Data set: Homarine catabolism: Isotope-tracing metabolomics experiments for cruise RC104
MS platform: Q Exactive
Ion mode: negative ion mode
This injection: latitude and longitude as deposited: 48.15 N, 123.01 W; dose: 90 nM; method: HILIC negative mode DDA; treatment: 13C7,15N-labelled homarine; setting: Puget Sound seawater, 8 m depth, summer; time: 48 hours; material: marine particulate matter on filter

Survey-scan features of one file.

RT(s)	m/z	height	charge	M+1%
1380	212.874	5.1e4	-	-
1380	212.017	3.5e4	-	-
1380	158.955	2.4e4	-	-
1380	264.943	2.0e4	-	-
1380	212.123	1.8e4	-	-
1380	257.947	1.6e4	-	-
1380	264.910	1.3e4	-	-
1381	211.911	5.2e4	-	-
1381	118.008	3.2e4	-	-
1381	241.923	3.0e4	-	-
1381	232.924	2.5e4	-	-
1381	269.902	1.6e4	-	-
1381	193.972	1.6e4	-	-
1383	211.279	3.9e4	-	-
1383	274.909	2.0e4	-	-
1384	152.982	4.1e4	-	-
1384	261.913	3.2e4	-	-
1384	229.915	2.1e4	-	-
1385	306.899	2.0e4	-	-
1385	249.911	1.6e4	-	-
1385	542.797	1.3e4	-	-
1386	191.056	6.1e4	-	-
1386	264.412	2.5e4	-	-
1388	245.913	1.5e4	-	-
1388	136.978	1.3e4	-	-
1389	150.958	6.4e4	-	-
1389	116.019	2.9e4	-	-
1389	172.969	1.6e4	-	-
1389	123.680	1.4e4	-	-
1390	171.138	1.7e4	-	-
1391	207.926	1.7e4	-	-
1391	84.021	1.5e4	-	-
1392	263.911	2.1e4	-	-
1392	241.084	1.9e4	-	-
1392	145.040	1.7e4	-	-
1393	164.938	8.2e4	-	-
1393	191.975	4.7e4	-	-
1393	151.069	2.4e4	-	-
1395	222.929	7.2e4	-	-
1395	61.025	2.2e4	-	-
1395	93.016	2.0e4	-	-
1396	61.115	9.6e4	-	-
1396	174.940	3.5e4	-	-
1397	106.016	2.3e4	-	-
1397	132.038	1.8e4	-	-
1399	229.915	2.6e4	-	-
1399	143.070	1.5e4	-	-
1399	131.060	1.4e4	-	-
1399	172.070	1.3e4	-	-
1399	106.003	1.3e4	-	-
1399	146.096	1.3e4	-	-
1400	138.913	3.8e4	-	-
1400	233.067	2.2e4	-	-
1400	156.907	2.0e4	-	-
1400	258.099	1.3e4	-	-
1401	61.017	1.0e5	-	-
1401	80.024	2.9e4	-	-
1401	185.082	2.8e4	-	-
1401	107.011	2.0e4	-	-
1401	254.912	1.9e4	-	-
1401	170.046	1.5e4	-	-
1402	192.972	5.9e4	-	-
1402	112.984	2.7e4	-	-
1402	212.026	1.8e4	-	-
1402	112.058	1.7e4	-	-
1403	98.965	9.7e4	-	-
1403	90.018	1.9e4	-	-
1405	149.961	5.9e4	-	-
1405	173.977	1.9e4	-	-
1406	133.059	6.1e4	-	-
1406	208.949	5.4e4	-	-
1406	210.078	3.0e4	-	-
1406	119.048	2.7e4	-	-
1406	80.012	1.7e4	-	-
1407	190.918	4.4e4	-	-
1407	134.054	2.4e4	-	-
1407	157.011	2.1e4	-	-
1407	123.659	1.4e4	-	-
1408	228.069	2.9e4	-	-
1408	106.028	2.3e4	-	-
1409	173.082	7.5e4	-	-
1409	117.029	3.0e4	-	-
1409	192.088	2.3e4	-	-
1409	229.084	2.2e4	-	-
1411	212.236	4.0e4	-	-
1411	149.071	2.7e4	-	-
1411	147.038	2.7e4	-	-
1411	259.094	2.2e4	-	-
1411	255.232	1.6e4	-	-
1412	255.100	2.0e4	-	-
1412	202.062	2.0e4	-	-
1412	188.093	1.5e4	-	-
1412	76.011	1.5e4	-	-
1412	133.014	1.3e4	-	-
1413	94.963	7.4e4	-	-
1413	194.067	3.1e4	-	-
1413	196.062	2.8e4	-	-
1413	248.078	2.2e4	-	-
1414	162.077	4.7e4	-	-
1414	92.966	2.8e4	-	-
